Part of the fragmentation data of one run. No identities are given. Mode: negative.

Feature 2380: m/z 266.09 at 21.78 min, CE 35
150.01 [100] 176.02 [7]
132.98 [4]

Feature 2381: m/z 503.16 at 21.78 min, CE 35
341.20 [100] 323.27 [86]
443.09 [48] 220.99 [44]
178.98 [43] 457.34 [41]
466.94 [34] 160.90 [29]
393.22 [22] 321.12 [17]
250.58 [16] 225.18 [15]
424.86 [12] 281.03 [11]

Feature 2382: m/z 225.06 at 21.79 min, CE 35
179.02 [100] 207.08 [8]
205.03 [5]

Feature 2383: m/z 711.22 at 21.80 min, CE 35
666.17 [100] 665.28 [17]
676.81 [15] 475.09 [14]
397.19 [5] 605.99 [5]
680.32 [4] 650.63 [4]
369.83 [2]

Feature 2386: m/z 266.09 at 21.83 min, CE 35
149.97 [100] 175.98 [6]
132.92 [4]

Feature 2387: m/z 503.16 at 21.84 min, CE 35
179.02 [100] 341.01 [75]
323.13 [34] 160.94 [27]
457.11 [27] 466.98 [25]
485.25 [15] 443.01 [11]
184.80 [10] 413.29 [10]
221.14 [8] 407.22 [8]
481.99 [8] 262.85 [8]

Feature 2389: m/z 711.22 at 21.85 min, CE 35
665.74 [100] 666.37 [23]
530.43 [18] 676.48 [17]
597.73 [9] 407.18 [6]

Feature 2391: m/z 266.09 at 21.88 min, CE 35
149.95 [100] 176.08 [7]
132.98 [3]

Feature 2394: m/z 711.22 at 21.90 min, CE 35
666.06 [100] 676.27 [20]
674.14 [15] 369.48 [11]
620.37 [10] 693.78 [7]
272.03 [6] 695.76 [5]
651.97 [5] 621.71 [5]
444.27 [3]

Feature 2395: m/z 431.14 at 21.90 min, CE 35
161.05 [100] 341.08 [91]
311.00 [69] 281.02 [48]
178.97 [46] 371.11 [39]
305.15 [33] 287.15 [28]
385.26 [23] 250.93 [17]
400.89 [12] 302.34 [9]
312.40 [9] 373.32 [8]

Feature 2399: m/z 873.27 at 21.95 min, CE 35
754.90 [100] 817.19 [55]
530.99 [38] 606.24 [15]

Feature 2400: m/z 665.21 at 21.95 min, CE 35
383.31 [100] 485.21 [85]
341.08 [73] 629.34 [69]
502.56 [57] 634.02 [42]
443.01 [38] 323.18 [24]
545.29 [24] 615.28 [23]
397.86 [23] 645.23 [23]
358.70 [17] 425.29 [17]

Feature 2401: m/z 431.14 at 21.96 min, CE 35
341.06 [100] 161.02 [97]
179.03 [38] 311.02 [32]
370.99 [27] 251.17 [24]
385.05 [19] 262.86 [16]
287.24 [13] 268.94 [11]
281.06 [8] 262.22 [4]
267.87 [4] 221.19 [3]

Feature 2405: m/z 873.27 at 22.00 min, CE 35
711.93 [100] 620.80 [18]
853.72 [16] 837.48 [12]
531.50 [12] 664.71 [11]
533.52 [10]

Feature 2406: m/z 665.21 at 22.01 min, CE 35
340.98 [100] 443.26 [100]
619.02 [94] 485.26 [83]
425.08 [72] 574.18 [64]
552.18 [52] 502.75 [43]
575.29 [36] 323.11 [24]
646.87 [20] 280.86 [13]

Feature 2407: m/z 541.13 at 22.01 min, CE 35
503.21 [100] 504.25 [22]
424.96 [16] 425.92 [13]
383.11 [12] 179.08 [12]
341.18 [9] 494.87 [8]
443.42 [7] 505.11 [7]
160.94 [7] 342.16 [6]
379.06 [5] 442.67 [5]

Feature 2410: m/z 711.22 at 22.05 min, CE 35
665.20 [100] 503.01 [13]
692.64 [12] 587.28 [10]
619.64 [9] 605.11 [8]
678.62 [3] 368.80 [3]
646.39 [3]

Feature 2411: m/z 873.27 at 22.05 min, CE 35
837.18 [100] 776.43 [22]
752.42 [18]

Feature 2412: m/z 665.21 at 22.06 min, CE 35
503.01 [100] 485.30 [61]
605.24 [58] 498.65 [56]
545.23 [53] 425.28 [52]
621.46 [46] 536.25 [37]
569.43 [36] 575.05 [28]
587.23 [25] 341.15 [24]
500.44 [23] 577.23 [15]

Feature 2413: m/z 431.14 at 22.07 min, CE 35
161.06 [100] 341.11 [93]
371.12 [65] 311.09 [37]
385.25 [20] 280.78 [17]
250.99 [16] 179.10 [11]
395.09 [11] 305.39 [9]
151.11 [7] 262.44 [7]
391.29 [7] 412.79 [6]

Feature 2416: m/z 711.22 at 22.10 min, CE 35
665.12 [100] 503.08 [8]
650.01 [7] 367.70 [5]
587.01 [5] 683.97 [3]
667.49 [2]

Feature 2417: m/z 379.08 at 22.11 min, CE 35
160.97 [100] 178.89 [59]
341.12 [55] 280.83 [24]
262.76 [18] 142.96 [16]
305.21 [9] 342.37 [8]
221.05 [8] 343.08 [6]
162.01 [6] 311.04 [6]
335.05 [5] 166.94 [5]

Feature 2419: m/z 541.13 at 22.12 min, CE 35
503.18 [100] 504.19 [29]
425.08 [27] 341.04 [26]
442.96 [22] 383.15 [16]
505.33 [15] 179.06 [15]
426.06 [14] 160.93 [12]
421.25 [11] 495.14 [8]
342.49 [8] 443.95 [7]

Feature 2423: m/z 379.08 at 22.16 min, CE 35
161.04 [100] 341.16 [41]
179.05 [28] 280.84 [25]
143.07 [18] 343.19 [12]
263.13 [7] 216.88 [6]
305.15 [6] 287.26 [6]
181.11 [4] 235.17 [4]
229.14 [4] 342.13 [4]

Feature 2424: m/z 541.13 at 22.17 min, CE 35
503.26 [100] 505.24 [24]
383.28 [18] 341.09 [16]
425.32 [15] 442.86 [13]
523.17 [13] 504.13 [12]
221.04 [11] 179.07 [10]
160.93 [9] 421.02 [8]
494.48 [6] 445.06 [5]

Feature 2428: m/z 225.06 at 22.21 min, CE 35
179.00 [100] 206.96 [6]
180.97 [3] 205.12 [3]

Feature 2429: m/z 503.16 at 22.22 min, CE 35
341.06 [100] 323.24 [83]
179.13 [55] 466.89 [49]
457.16 [46] 443.05 [27]
221.06 [25] 459.54 [23]
161.00 [15] 430.00 [14]
412.58 [10] 295.12 [10]
177.77 [10] 394.25 [8]

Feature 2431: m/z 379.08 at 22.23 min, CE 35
160.97 [100] 341.06 [47]
179.00 [44] 280.88 [33]
125.01 [13] 142.93 [10]
262.92 [9] 221.07 [8]
287.22 [7] 275.00 [6]
343.10 [6] 179.99 [5]
319.00 [5] 162.12 [4]

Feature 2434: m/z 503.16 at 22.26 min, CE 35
221.08 [100] 457.08 [98]
341.23 [96] 160.99 [77]
179.13 [57] 443.26 [49]
467.34 [41] 250.99 [40]
280.94 [37] 322.96 [36]
383.43 [33] 484.89 [30]
429.99 [28] 471.29 [25]

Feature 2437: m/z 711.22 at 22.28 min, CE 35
666.17 [100] 550.41 [30]
662.88 [25] 438.27 [20]
664.92 [12] 620.04 [11]
458.35 [11] 444.59 [10]
624.94 [9] 694.42 [7]
621.62 [6] 676.41 [6]
615.85 [6] 610.95 [6]

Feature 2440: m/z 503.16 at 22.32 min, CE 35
457.26 [100] 341.16 [91]
179.00 [68] 467.13 [64]
221.07 [42] 442.94 [36]
323.22 [35] 410.92 [33]
160.99 [26] 483.28 [24]
305.06 [24] 220.06 [24]
419.17 [20] 441.23 [19]

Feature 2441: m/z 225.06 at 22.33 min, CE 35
178.95 [100] 206.76 [4]
204.86 [3] 188.79 [2]
143.08 [2]

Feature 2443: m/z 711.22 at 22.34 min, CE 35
665.81 [100] 637.83 [18]
674.03 [16] 504.09 [13]
545.47 [13] 502.34 [9]
588.05 [9] 666.62 [8]
445.33 [6] 603.79 [5]
676.78 [2]

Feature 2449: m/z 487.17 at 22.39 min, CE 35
340.88 [100] 161.03 [67]
468.99 [29] 440.99 [27]
178.97 [25] 280.94 [23]
145.01 [22] 221.07 [15]
449.40 [10] 464.76 [10]
143.00 [9] 442.86 [9]
409.18 [8] 441.76 [7]

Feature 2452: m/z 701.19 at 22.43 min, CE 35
665.22 [100] 587.13 [30]
545.38 [22] 502.72 [21]
424.85 [13] 340.78 [11]
383.26 [11] 637.18 [6]
626.16 [5] 221.15 [5]
605.09 [4] 448.87 [4]
258.16 [4] 442.91 [3]

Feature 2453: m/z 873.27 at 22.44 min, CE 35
837.34 [100] 727.06 [28]

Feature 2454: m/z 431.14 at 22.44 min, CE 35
341.06 [100] 160.92 [63]
311.06 [38] 251.10 [23]
371.13 [20] 179.02 [18]
385.07 [8] 304.76 [7]
396.26 [6] 372.05 [5]
281.14 [5] 221.21 [5]
324.91 [5] 317.90 [4]

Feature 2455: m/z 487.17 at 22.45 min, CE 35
160.85 [100] 340.91 [86]
441.28 [37] 221.24 [28]
179.01 [26] 365.17 [23]
144.98 [19] 281.10 [16]
263.01 [14] 468.59 [12]
391.08 [12] 143.09 [12]
323.00 [7] 400.76 [7]

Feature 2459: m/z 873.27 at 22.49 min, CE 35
829.56 [100] 777.01 [56]
693.04 [55] 701.01 [26]
855.24 [22] 591.95 [17]
837.28 [16]

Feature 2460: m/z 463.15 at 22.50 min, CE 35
323.18 [100] 220.98 [31]
433.00 [6] 161.07 [5]
443.04 [4] 301.17 [4]
419.76 [4] 445.17 [3]
178.98 [3] 143.18 [3]
167.01 [3] 290.07 [2]
263.17 [2]

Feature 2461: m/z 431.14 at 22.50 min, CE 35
160.93 [100] 340.98 [81]
250.99 [39] 370.79 [33]
311.01 [32] 178.99 [30]
280.87 [28] 385.00 [23]
262.90 [22] 369.59 [16]
394.95 [15] 305.08 [9]
268.63 [9] 287.14 [8]

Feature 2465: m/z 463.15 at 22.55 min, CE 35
323.10 [100] 221.13 [13]
179.01 [11] 263.00 [10]
304.89 [7] 395.05 [6]
142.95 [6] 358.14 [4]
413.31 [4] 161.02 [3]
353.10 [3] 419.83 [3]
409.11 [2] 445.08 [2]

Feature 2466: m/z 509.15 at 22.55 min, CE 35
463.16 [100] 406.89 [9]
364.10 [7] 448.21 [6]
473.11 [5] 323.17 [4]
346.22 [4] 371.07 [3]
348.24 [2]

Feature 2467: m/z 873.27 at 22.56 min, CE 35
837.42 [100] 812.95 [32]
854.13 [31] 787.34 [19]
547.27 [14] 819.36 [14]
810.05 [14] 563.43 [10]

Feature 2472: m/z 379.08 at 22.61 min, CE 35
161.03 [100] 178.91 [78]
280.92 [58] 341.11 [51]
343.23 [21] 288.91 [18]
220.92 [15] 262.88 [13]
333.02 [8] 288.16 [8]
271.11 [8] 251.11 [6]
293.37 [5] 125.03 [5]

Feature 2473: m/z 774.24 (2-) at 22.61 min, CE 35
743.42 [100] 626.27 [25]
643.92 [18] 679.75 [17]
651.99 [15] 644.66 [14]
659.13 [14] 735.56 [12]
523.54 [11] 744.27 [11]
407.94 [10] 653.42 [10]
737.61 [10] 1477.48 [8]

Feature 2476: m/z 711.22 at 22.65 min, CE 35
665.12 [100] 502.95 [21]
693.75 [6] 576.75 [5]
586.97 [5] 621.21 [4]
675.00 [3]

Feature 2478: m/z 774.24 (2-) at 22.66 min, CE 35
743.54 [100] 443.59 [37]
729.26 [33] 628.33 [27]
755.70 [19] 712.26 [16]
714.47 [15] 597.36 [15]
728.30 [12] 725.62 [8]
683.72 [7] 744.33 [7]
713.60 [7] 541.53 [7]

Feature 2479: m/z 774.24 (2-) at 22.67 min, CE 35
752.89 [100] 750.91 [89]
648.28 [85] 745.79 [85]
701.12 [51] 693.30 [49]
736.41 [45] 642.44 [42]
739.45 [42] 756.50 [32]
743.42 [30] 630.44 [24]
475.33 [23] 443.28 [21]

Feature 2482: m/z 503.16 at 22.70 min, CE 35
178.96 [100] 323.09 [100]
341.12 [86] 221.06 [68]
457.11 [57] 280.95 [40]
160.95 [32] 412.32 [24]
473.43 [24] 413.22 [23]
459.29 [17] 484.90 [14]
411.36 [14] 445.15 [13]

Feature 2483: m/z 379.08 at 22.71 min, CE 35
161.06 [100] 341.12 [40]
178.92 [35] 280.91 [18]
343.37 [12] 332.91 [10]
262.68 [9] 143.00 [9]
162.99 [8] 235.35 [7]
220.88 [5] 305.19 [4]
323.24 [4] 360.82 [4]

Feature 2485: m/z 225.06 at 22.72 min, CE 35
179.01 [100] 204.99 [5]
207.12 [2]

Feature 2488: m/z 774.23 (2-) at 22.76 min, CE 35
755.65 [100] 743.31 [82]
682.28 [53] 713.67 [49]
693.14 [45] 600.43 [34]
738.45 [31] 632.56 [29]
1094.78 [19] 744.46 [18]
729.16 [15] 611.13 [13]
634.61 [11] 335.62 [11]

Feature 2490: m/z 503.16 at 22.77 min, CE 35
341.16 [100] 178.99 [49]
484.94 [37] 323.04 [29]
220.99 [28] 467.11 [24]
161.12 [24] 449.34 [18]
458.09 [17] 457.31 [13]
454.34 [11] 251.01 [10]
450.44 [10] 446.82 [9]

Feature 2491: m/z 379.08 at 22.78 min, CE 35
160.93 [100] 178.91 [66]
341.07 [62] 280.99 [29]
221.02 [21] 343.06 [17]
124.86 [15] 332.98 [15]
305.18 [14] 287.00 [12]
262.73 [12] 323.08 [11]
289.07 [11] 361.13 [9]

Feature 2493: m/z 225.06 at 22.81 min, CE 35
178.97 [100] 206.96 [4]
205.08 [4] 157.03 [2]

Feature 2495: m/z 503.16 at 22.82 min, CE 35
323.01 [100] 221.22 [99]
161.04 [86] 179.00 [82]
467.13 [64] 457.03 [56]
341.20 [35] 383.13 [28]
287.17 [28] 356.42 [26]
442.29 [19] 370.25 [19]
326.85 [18] 397.13 [18]

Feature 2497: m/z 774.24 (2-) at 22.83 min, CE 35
751.06 [100] 658.56 [31]
744.08 [28] 612.39 [13]
759.71 [10] 735.23 [10]
736.69 [9] 432.06 [7]
590.31 [6] 738.92 [5]
757.09 [5] 735.97 [4]

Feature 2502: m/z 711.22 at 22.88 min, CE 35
666.17 [100] 690.35 [53]
606.20 [44] 666.95 [31]
703.55 [31] 665.28 [25]
415.81 [23] 441.16 [21]
413.36 [18] 694.46 [17]
603.86 [15] 542.21 [14]
622.20 [9] 683.80 [9]

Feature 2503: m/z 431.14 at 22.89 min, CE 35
341.11 [100] 310.99 [98]
161.03 [92] 371.02 [62]
178.98 [54] 385.17 [24]
370.10 [17] 395.21 [17]
250.67 [11] 325.12 [9]
412.90 [9] 142.98 [8]
319.00 [8] 281.25 [8]

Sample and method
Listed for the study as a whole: food metagenome, blank sample
Mass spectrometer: LTQ-FT (Thermo Fisher Scientific)
Sample: food: Bread; organism: food metagenome
Study: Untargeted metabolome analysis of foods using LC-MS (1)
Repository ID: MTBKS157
